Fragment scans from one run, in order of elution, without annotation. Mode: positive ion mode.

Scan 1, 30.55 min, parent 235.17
strong (>30%): 128.954 235.170
medium (5-30%): 144.994
weak (<5%): 52.069 57.071 179.107

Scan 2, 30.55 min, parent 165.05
strong (>30%): 119.020 142.035
medium (5-30%): 62.983 124.026 143.036 144.836 160.046

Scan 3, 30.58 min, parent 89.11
strong (>30%): 70.066 72.046 72.082
medium (5-30%): 71.070

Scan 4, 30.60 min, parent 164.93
strong (>30%): 119.020 142.036 164.931
medium (5-30%): 62.983 143.037
weak (<5%): 70.944

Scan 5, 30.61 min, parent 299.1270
strong (>30%): 130.939 187.002
medium (5-30%): 127.980 153.014 243.065
weak (<5%): 52.964 59.991

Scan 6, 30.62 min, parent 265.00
strong (>30%): 223.978 241.989 256.005
weak (<5%): 73.876 145.036 172.928 212.835 237.994

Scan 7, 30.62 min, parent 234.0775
strong (>30%): 128.954 144.994 234.077
medium (5-30%): 88.022 112.074 149.059 150.968 205.122

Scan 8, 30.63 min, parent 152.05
strong (>30%): 152.048
medium (5-30%): 58.066 59.074
weak (<5%): 60.050 89.061 93.071

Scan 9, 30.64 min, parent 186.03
strong (>30%): 88.022 163.019 181.030
medium (5-30%): 128.954
weak (<5%): 83.087 121.009 130.939 139.019

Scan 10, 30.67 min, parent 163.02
strong (>30%): 105.034 163.019
medium (5-30%): 85.036 86.959 121.008 139.019

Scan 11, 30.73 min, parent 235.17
strong (>30%): 128.954 235.170
medium (5-30%): 144.993
weak (<5%): 118.117 179.107

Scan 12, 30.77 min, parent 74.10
strong (>30%): 74.097
weak (<5%): 56.051

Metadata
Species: Cellulomonas_sp
Acquired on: Q Exactive
Preparation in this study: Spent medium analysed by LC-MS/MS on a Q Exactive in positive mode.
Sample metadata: strain: URHD0024; material: spent medium; treatment: bacterial isolate incubation in plant exudates; method: Q Exactive, positive mode, LC-MS/MS
Project: Avena isolates exudates uptake
